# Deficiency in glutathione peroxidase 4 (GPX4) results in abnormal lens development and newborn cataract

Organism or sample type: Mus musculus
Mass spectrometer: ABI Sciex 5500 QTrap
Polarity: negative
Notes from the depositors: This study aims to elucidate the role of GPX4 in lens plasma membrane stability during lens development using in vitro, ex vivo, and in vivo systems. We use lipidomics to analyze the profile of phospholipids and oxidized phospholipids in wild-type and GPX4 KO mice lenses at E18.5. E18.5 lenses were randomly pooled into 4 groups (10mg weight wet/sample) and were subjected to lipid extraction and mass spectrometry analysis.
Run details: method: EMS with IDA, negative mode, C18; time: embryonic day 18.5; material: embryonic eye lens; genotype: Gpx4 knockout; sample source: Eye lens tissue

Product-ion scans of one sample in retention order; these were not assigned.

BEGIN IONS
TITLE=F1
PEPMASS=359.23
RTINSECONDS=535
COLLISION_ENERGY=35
170.12 2
214.06 3
232.02 3
253.83 5
258.18 20
274.28 44
278.26 10
284.34 2
298.24 14
312.77 5
314.30 5
318.43 53
338.35 61
359.54 100
END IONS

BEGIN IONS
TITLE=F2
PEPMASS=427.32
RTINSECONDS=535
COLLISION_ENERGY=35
268.26 6
346.40 43
366.70 11
386.42 91
406.35 100
424.68 34
END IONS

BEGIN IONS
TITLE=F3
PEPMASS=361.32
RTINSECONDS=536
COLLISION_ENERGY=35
152.46 10
182.25 11
183.04 8
192.14 15
196.44 7
226.44 8
236.19 8
240.05 7
244.41 12
254.47 8
260.55 10
280.29 8
281.40 7
296.61 6
300.41 100
301.77 21
314.54 20
320.47 73
321.56 7
340.44 72
341.31 8
361.58 22
END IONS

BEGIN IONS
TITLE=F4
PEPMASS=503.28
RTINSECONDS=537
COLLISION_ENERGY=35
298.55 41
306.41 29
310.40 22
314.41 29
316.38 39
318.34 94
320.57 26
328.32 25
338.42 59
356.52 34
358.41 29
378.49 54
382.57 48
398.41 24
399.30 28
402.43 67
418.55 100
422.42 58
442.54 94
462.43 29
482.49 74
486.60 55
END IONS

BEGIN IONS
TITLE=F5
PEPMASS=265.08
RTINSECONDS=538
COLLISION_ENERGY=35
109.45 26
110.22 27
112.18 8
122.25 21
158.28 7
158.90 4
176.35 28
178.51 37
184.43 39
194.50 7
196.37 9
204.34 18
216.25 30
218.51 16
220.49 22
224.44 55
226.21 6
236.16 19
244.42 100
247.01 9
END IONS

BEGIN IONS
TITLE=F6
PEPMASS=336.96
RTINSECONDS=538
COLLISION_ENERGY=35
118.29 6
166.03 9
192.30 10
200.57 5
204.59 7
212.20 21
220.33 7
228.49 7
232.24 30
236.32 7
248.57 6
252.29 8
256.20 10
266.39 6
268.14 6
272.33 8
276.24 20
296.39 10
297.33 6
316.44 100
317.19 9
318.34 10
END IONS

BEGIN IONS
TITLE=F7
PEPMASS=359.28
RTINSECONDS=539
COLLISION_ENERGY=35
118.31 12
204.22 15
222.27 19
226.72 14
230.49 10
232.37 11
234.20 11
234.82 8
241.53 11
254.40 48
270.11 8
274.26 32
278.39 11
298.44 46
310.38 11
312.35 12
313.95 28
316.47 30
318.54 85
330.52 27
338.41 100
339.28 16
END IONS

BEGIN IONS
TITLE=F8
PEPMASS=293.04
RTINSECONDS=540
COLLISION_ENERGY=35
140.50 11
168.15 5
188.61 13
191.39 36
192.54 100
204.27 36
206.43 11
208.37 27
212.16 11
220.55 54
222.31 11
228.21 16
232.44 21
235.46 70
236.00 11
236.73 6
244.21 21
248.53 52
249.31 9
252.37 44
272.35 74
274.26 39
END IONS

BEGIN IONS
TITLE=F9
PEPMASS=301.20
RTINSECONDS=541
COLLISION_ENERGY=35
116.26 8
155.02 6
156.25 18
156.79 12
176.51 42
180.21 8
186.27 8
196.34 48
197.47 14
198.48 60
212.61 31
216.34 19
232.32 31
236.04 11
236.41 10
240.30 58
240.88 13
254.64 100
260.20 91
280.23 81
282.54 26
301.18 33
END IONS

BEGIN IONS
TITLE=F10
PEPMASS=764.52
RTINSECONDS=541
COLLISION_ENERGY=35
302.41 67
302.85 33
334.57 59
364.68 44
387.50 33
406.73 41
410.22 48
414.58 44
424.55 100
430.37 37
483.24 44
500.62 44
524.64 37
540.45 63
563.13 100
565.18 96
636.71 52
664.85 37
684.48 56
704.28 44
744.96 37
764.78 74
END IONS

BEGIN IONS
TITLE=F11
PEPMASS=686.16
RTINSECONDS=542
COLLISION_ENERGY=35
331.41 26
355.55 37
386.28 40
387.29 37
405.48 29
430.51 28
431.50 51
435.56 41
455.53 65
461.55 50
475.61 32
485.11 60
495.74 76
512.55 40
527.82 29
541.54 40
565.33 44
585.45 44
625.63 35
645.67 37
665.68 47
685.87 100
END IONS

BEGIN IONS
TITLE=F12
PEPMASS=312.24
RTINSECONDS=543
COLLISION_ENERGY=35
131.05 8
137.04 9
138.35 67
159.96 12
179.98 10
183.32 25
187.63 28
191.22 2
210.02 5
224.28 9
225.47 44
227.28 27
228.75 27
251.40 35
263.82 15
265.73 22
271.42 100
272.24 36
291.50 74
293.44 30
294.15 17
END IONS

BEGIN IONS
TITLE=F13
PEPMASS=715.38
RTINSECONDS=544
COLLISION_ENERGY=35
376.35 1
385.62 1
450.14 1
458.45 1
472.41 1
478.38 1
492.15 1
493.54 1
494.58 1
510.60 1
518.43 1
530.59 1
535.66 2
536.12 1
536.65 1
549.80 3
550.69 11
551.87 7
606.55 1
658.93 1
697.03 5
715.02 100
END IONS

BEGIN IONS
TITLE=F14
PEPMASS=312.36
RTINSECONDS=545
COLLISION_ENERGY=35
138.53 4
160.51 6
182.40 3
188.31 4
190.54 6
203.18 7
207.65 4
213.79 2
216.65 9
244.46 8
248.31 6
252.21 11
255.98 2
264.26 4
265.66 4
272.25 18
292.21 12
294.12 11
312.40 100
END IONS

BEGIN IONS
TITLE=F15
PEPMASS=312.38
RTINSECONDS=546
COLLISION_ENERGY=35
110.12 3
138.26 14
140.88 3
186.32 3
200.58 5
203.64 4
206.21 4
208.48 4
226.37 5
232.22 4
244.17 3
247.29 3
252.52 12
263.55 8
264.26 5
266.72 3
268.25 4
272.31 13
292.00 10
292.47 14
293.73 8
312.39 100
END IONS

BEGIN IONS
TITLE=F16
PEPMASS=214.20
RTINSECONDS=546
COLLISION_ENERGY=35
130.29 9
155.43 100
156.10 13
END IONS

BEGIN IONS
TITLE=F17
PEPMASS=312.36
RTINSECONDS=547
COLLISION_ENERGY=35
140.28 5
146.17 8
172.08 2
180.62 8
188.78 10
209.14 3
219.89 2
222.48 7
228.26 8
244.49 4
252.51 4
262.99 2
263.83 11
269.21 3
271.40 5
272.37 22
284.49 6
291.41 7
292.33 22
294.21 7
312.41 100
END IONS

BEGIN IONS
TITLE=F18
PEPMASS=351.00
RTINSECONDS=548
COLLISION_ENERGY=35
178.21 7
196.43 4
198.24 9
204.35 4
206.46 12
220.21 9
226.34 44
244.40 7
246.31 29
250.22 7
266.16 8
270.17 13
282.66 25
283.32 4
290.53 12
302.40 10
304.53 7
306.43 9
310.34 51
311.86 5
322.56 5
330.42 100
END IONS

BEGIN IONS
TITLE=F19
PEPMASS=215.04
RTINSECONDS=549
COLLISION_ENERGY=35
154.31 100
155.48 35
156.41 92
157.20 16
194.04 2
END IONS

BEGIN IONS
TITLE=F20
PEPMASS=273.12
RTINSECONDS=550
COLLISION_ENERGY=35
142.26 27
158.16 20
162.69 13
164.43 12
166.26 18
168.25 40
168.96 7
170.45 52
176.16 13
180.47 13
186.18 6
188.40 48
190.18 6
192.46 33
204.19 7
208.43 14
212.45 54
226.52 29
232.37 100
233.03 9
252.42 78
254.43 14
END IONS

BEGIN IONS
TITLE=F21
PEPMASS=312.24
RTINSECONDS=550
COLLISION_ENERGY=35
138.35 76
139.11 16
211.32 33
227.25 40
243.51 53
247.92 27
251.17 100
264.07 13
265.65 64
271.37 89
291.35 76
292.35 7
END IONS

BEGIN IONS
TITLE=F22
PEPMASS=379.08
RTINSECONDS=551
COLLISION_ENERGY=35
118.20 6
172.47 8
188.34 3
210.23 12
234.30 7
250.53 8
254.38 9
272.25 4
274.24 9
278.17 4
282.60 100
292.44 4
298.20 22
310.45 8
314.60 5
318.35 51
319.50 4
330.37 12
332.55 8
334.38 4
338.40 52
358.41 48
END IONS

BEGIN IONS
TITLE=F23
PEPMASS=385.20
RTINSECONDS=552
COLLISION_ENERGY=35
220.40 11
234.54 10
240.27 8
256.44 11
260.46 35
264.49 12
280.43 22
282.12 6
298.29 9
300.59 19
304.42 60
314.41 9
316.48 43
320.46 10
324.51 60
338.47 9
340.41 8
342.71 6
344.42 91
356.58 9
364.48 100
366.48 17
END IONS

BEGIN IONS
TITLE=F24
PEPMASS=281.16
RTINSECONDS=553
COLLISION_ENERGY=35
132.35 12
154.37 9
164.16 7
173.01 6
176.25 20
177.16 5
180.38 8
190.52 12
193.07 6
194.40 22
196.44 30
200.21 13
204.27 19
216.34 28
219.08 5
220.40 63
232.43 36
234.46 18
236.06 22
240.33 49
252.70 11
260.39 100
END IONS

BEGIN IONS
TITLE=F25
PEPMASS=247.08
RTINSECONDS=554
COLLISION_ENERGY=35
116.19 8
130.46 7
140.16 3
156.37 9
160.20 6
162.18 6
172.68 4
174.41 7
176.37 15
178.23 42
180.24 3
182.37 7
187.57 3
198.36 20
199.34 9
200.51 100
202.26 15
206.25 59
218.35 17
219.12 3
226.38 64
228.55 12
END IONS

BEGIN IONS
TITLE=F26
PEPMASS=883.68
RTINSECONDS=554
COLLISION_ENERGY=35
152.40 3
240.67 1
280.41 2
302.57 30
303.49 4
314.83 2
390.98 1
404.38 1
416.58 50
417.55 2
418.32 2
438.68 5
455.37 3
547.66 1
578.89 26
588.38 1
596.86 8
600.99 7
614.67 5
615.50 1
883.31 100
END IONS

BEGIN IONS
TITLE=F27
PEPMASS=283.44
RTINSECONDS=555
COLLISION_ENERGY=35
238.08 100
END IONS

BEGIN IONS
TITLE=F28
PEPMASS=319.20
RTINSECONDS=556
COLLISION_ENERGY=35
118.40 12
154.25 9
166.33 16
170.24 9
180.42 12
182.40 10
186.32 10
194.42 26
203.13 9
206.72 9
210.28 9
214.31 29
232.23 5
234.36 32
250.32 11
258.36 12
260.13 5
276.42 13
278.46 54
290.17 13
298.33 100
301.29 7
END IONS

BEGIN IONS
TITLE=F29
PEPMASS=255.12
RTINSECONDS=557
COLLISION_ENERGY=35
104.20 15
132.30 32
142.32 53
143.07 8
150.82 4
152.29 21
152.97 14
166.21 15
170.31 100
174.51 12
186.25 38
188.60 11
190.30 30
192.18 5
192.66 25
194.27 40
196.92 13
208.93 8
211.48 5
214.08 5
214.53 52
234.24 86
END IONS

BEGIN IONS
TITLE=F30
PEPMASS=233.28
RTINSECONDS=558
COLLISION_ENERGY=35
131.94 9
144.46 7
148.05 24
157.42 7
160.68 6
162.21 9
164.32 10
166.09 5
186.44 26
187.36 11
190.54 9
192.23 9
204.30 19
212.47 32
214.27 100
233.37 19
END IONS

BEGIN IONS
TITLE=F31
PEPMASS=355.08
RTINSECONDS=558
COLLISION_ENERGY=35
170.18 3
174.48 5
186.60 6
204.22 14
210.41 32
228.46 5
230.34 28
242.33 12
246.25 7
250.26 16
254.36 7
266.54 12
270.40 16
274.25 12
294.28 21
306.42 8
308.59 100
310.47 7
314.37 33
326.52 6
334.44 30
336.58 16
END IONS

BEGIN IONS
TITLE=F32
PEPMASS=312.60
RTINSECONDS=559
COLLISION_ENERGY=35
110.76 2
126.57 2
138.18 6
164.76 3
180.50 2
188.25 7
190.65 5
206.52 3
208.23 3
222.54 3
224.04 9
230.48 3
232.41 3
244.30 3
252.32 10
266.49 3
268.45 5
272.27 11
276.30 2
292.33 13
294.33 3
312.49 100
END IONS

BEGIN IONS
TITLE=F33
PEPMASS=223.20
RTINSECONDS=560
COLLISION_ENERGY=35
116.36 31
132.19 8
134.45 21
138.28 10
146.19 8
154.25 34
156.06 2
156.72 20
158.37 53
159.25 8
160.59 11
162.42 41
174.05 5
176.19 10
178.43 46
182.42 82
194.40 14
202.33 100
204.15 11
223.39 15
END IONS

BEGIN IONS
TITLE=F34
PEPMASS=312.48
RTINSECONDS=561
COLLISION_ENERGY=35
135.96 3
158.23 4
160.38 2
161.22 3
164.33 3
178.51 3
182.88 4
208.40 3
214.56 4
224.22 5
226.21 3
228.31 2
230.46 4
232.40 5
246.72 4
248.79 3
252.37 4
264.58 9
272.30 8
292.40 18
294.29 5
312.47 100
END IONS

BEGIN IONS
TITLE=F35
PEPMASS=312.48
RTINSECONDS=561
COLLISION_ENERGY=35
186.36 3
202.62 4
204.20 12
206.64 6
208.47 14
210.28 4
222.48 5
224.11 7
226.38 6
228.31 4
232.09 4
244.46 14
248.42 5
250.32 4
252.13 8
263.65 7
264.40 8
272.34 21
276.18 6
292.45 23
294.32 6
312.47 100
END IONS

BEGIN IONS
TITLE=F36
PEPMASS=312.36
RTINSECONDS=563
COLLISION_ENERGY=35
133.14 6
138.14 28
142.89 8
179.08 7
186.42 39
206.09 8
223.44 28
228.27 11
248.40 36
251.26 11
252.12 33
263.04 12
264.17 8
272.39 100
276.28 78
292.43 25
294.14 17
END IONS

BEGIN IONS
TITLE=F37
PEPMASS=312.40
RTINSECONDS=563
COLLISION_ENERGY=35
138.41 13
139.13 4
180.46 9
185.16 2
195.93 7
205.08 1
208.47 10
214.21 2
227.83 3
234.00 6
248.65 13
252.35 7
263.70 11
268.34 7
272.55 28
274.31 4
274.82 3
291.44 7
292.49 32
293.30 1
293.98 6
312.44 100
END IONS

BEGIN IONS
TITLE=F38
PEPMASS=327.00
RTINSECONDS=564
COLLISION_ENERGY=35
138.74 10
179.13 2
182.52 7
188.37 6
199.10 19
202.56 7
204.69 6
208.28 14
214.33 9
218.20 7
242.42 50
245.04 3
246.31 24
264.44 8
266.46 22
278.37 6
280.64 15
282.70 4
286.42 27
298.32 25
306.43 100
308.68 13
END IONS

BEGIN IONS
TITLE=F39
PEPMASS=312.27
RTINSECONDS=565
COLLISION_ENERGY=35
231.36 54
263.77 87
265.61 100
275.28 38
291.68 36
294.02 64
END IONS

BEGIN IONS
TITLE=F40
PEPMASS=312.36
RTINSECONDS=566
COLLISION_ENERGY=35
263.56 16
268.56 7
292.18 4
292.70 4
294.00 12
312.49 100
END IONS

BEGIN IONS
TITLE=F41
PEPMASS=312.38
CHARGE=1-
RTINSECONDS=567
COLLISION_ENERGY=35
116.25 13
128.40 21
136.52 8
138.30 9
140.33 8
147.72 14
152.21 9
160.34 20
180.12 9
182.46 9
208.99 20
231.12 14
232.09 23
244.45 23
252.43 12
263.64 72
264.23 39
271.22 8
272.58 39
276.22 22
292.30 40
312.46 100
END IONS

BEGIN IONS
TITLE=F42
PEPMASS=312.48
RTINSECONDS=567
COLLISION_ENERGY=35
138.72 9
196.39 6
206.64 8
208.10 4
244.56 9
263.55 16
268.24 4
272.68 6
292.37 25
312.45 100
END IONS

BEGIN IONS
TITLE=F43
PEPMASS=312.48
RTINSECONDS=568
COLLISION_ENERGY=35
180.23 24
208.41 62
220.22 4
220.80 4
224.76 8
226.22 23
228.24 8
232.53 37
234.04 14
244.83 7
246.27 3
263.54 49
266.28 9
272.31 100
276.26 17
292.40 58
END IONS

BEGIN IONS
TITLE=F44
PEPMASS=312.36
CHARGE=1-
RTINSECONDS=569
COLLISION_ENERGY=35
138.18 13
152.52 5
161.64 12
166.29 7
168.12 15
178.45 10
182.12 5
183.23 10
184.39 13
204.96 7
216.55 29
224.28 17
225.30 7
228.38 9
244.37 15
263.78 100
272.39 22
273.28 12
276.33 10
291.26 15
292.30 8
312.40 31
END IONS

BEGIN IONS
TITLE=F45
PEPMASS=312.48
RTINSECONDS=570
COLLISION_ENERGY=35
136.01 2
143.91 1
180.23 4
188.04 2
208.32 6
224.52 6
228.24 8
244.15 6
252.35 8
263.66 6
272.38 17
292.40 18
294.45 6
312.46 100
END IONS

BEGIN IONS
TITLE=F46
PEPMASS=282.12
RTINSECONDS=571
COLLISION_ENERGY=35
108.11 31
153.26 30
155.37 33
169.33 28
171.41 26
177.37 59
193.36 55
195.12 39
196.26 28
197.50 41
201.41 100
221.40 90
223.56 31
233.48 65
237.30 54
238.34 25
239.06 18
239.76 11
241.40 49
242.10 18
246.87 7
261.33 97
END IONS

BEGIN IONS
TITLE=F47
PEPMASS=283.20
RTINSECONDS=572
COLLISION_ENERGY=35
124.34 8
128.57 11
170.88 6
174.27 27
178.43 31
180.55 15
194.22 31
194.83 17
198.27 30
214.30 46
216.59 55
218.07 7
222.25 62
234.09 11
237.94 7
238.78 7
240.80 3
242.43 58
246.84 3
262.33 100
264.02 7
264.50 13
END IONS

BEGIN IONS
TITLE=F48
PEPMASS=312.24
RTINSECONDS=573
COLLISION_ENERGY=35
138.30 93
231.44 63
243.74 33
244.68 89
245.16 15
245.87 81
251.30 30
274.80 44
275.04 33
277.74 7
290.82 7
291.48 100
293.35 22
310.71 52
END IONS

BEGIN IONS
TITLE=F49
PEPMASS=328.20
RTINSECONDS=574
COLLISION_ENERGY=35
112.32 100
153.21 15
154.35 7
199.02 5
205.44 8
227.31 11
237.10 6
239.43 10
239.88 9
243.48 20
247.32 26
256.20 8
263.40 7
267.39 8
279.12 8
281.63 10
283.56 14
285.72 14
287.29 14
299.61 50
307.47 96
312.51 7
END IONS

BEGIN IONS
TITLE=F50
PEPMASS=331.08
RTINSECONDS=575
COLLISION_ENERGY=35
176.40 9
184.48 7
196.47 11
203.34 7
206.52 17
210.35 11
214.33 8
216.37 11
226.50 16
232.28 8
234.25 5
242.26 8
246.27 13
250.39 11
254.27 10
270.45 14
282.39 16
284.32 9
290.24 25
302.52 17
310.40 100
312.48 10
END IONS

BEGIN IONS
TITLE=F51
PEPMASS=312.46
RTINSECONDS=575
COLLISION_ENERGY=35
138.34 10
164.16 2
179.16 3
180.22 6
186.36 6
187.95 2
198.63 3
210.24 3
234.06 3
241.14 3
248.73 3
252.23 5
264.42 7
272.38 23
292.45 25
294.39 7
312.38 100
END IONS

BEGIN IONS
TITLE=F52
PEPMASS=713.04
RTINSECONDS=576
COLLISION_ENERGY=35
310.31 15
334.97 10
352.41 21
370.68 16
396.66 9
426.34 11
464.40 24
478.37 9
484.54 11
488.46 27
508.65 14
526.56 9
528.36 48
548.50 15
556.51 10
568.48 28
588.67 11
590.74 8
612.75 35
632.64 20
692.70 8
712.94 100
END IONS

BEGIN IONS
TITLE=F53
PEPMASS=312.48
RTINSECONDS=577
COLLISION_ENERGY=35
138.96 1
148.51 1
150.48 2
168.21 4
180.40 10
182.64 3
186.36 2
188.48 2
208.21 6
222.50 2
224.24 3
228.44 5
232.26 2
244.20 5
247.19 1
248.42 4
252.35 9
264.16 4
272.43 13
292.38 14
294.41 1
312.40 100
END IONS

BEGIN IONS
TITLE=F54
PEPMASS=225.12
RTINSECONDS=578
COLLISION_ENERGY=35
110.16 11
120.06 1
128.31 5
136.05 8
155.49 8
160.51 6
164.49 30
176.32 11
178.51 4
180.18 6
180.67 21
181.32 13
184.52 32
185.10 2
196.41 5
204.44 100
206.40 13
225.43 8
END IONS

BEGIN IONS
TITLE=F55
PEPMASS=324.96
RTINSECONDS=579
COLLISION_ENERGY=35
154.30 4
160.25 4
170.42 8
180.30 4
190.36 4
192.37 5
196.45 5
200.39 12
220.40 15
234.61 4
236.56 7
240.27 15
244.57 7
248.26 2
256.38 7
262.05 3
264.32 24
276.15 7
280.26 3
284.52 26
304.38 100
306.53 15
END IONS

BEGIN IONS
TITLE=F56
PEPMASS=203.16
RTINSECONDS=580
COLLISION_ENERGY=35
110.27 17
116.30 20
128.44 8
132.31 5
134.10 4
138.52 7
140.27 5
142.56 5
145.50 8
154.32 24
158.34 4
158.74 8
162.41 24
182.40 100
184.48 26
203.34 17
END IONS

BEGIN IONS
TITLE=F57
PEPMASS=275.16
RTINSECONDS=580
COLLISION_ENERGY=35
140.18 31
142.20 13
159.00 13
160.48 18
170.52 15
171.12 13
178.37 14
186.35 27
190.22 28
194.23 19
206.53 100
208.77 8
210.48 22
214.48 57
226.25 17
228.56 19
230.51 63
232.31 63
234.36 80
254.21 78
256.35 28
275.25 17
END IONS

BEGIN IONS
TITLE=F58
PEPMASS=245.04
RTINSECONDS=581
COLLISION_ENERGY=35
124.37 6
128.42 4
138.35 4
140.32 8
142.43 6
160.41 10
176.11 7
178.54 12
180.30 100
184.46 20
196.16 11
198.40 16
200.45 10
202.11 2
204.29 62
205.08 9
216.38 34
224.42 73
225.36 5
226.80 2
229.40 5
245.14 10
END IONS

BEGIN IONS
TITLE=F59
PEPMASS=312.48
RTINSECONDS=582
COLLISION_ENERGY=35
138.40 4
139.87 2
180.34 4
208.35 4
226.51 5
228.33 7
244.28 1
248.66 5
252.44 10
260.16 3
266.29 3
272.31 12
276.23 3
283.26 4
284.46 7
292.45 15
294.27 1
312.40 100
END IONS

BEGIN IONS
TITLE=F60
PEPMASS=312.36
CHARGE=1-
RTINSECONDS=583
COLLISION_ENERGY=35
138.25 38
140.13 14
144.36 17
162.34 15
164.64 34
178.48 23
183.46 23
188.25 26
203.43 19
204.48 22
208.58 27
224.25 16
244.54 27
251.32 24
252.45 23
253.70 28
263.87 47
264.86 22
272.44 40
276.23 27
292.30 20
312.43 100
END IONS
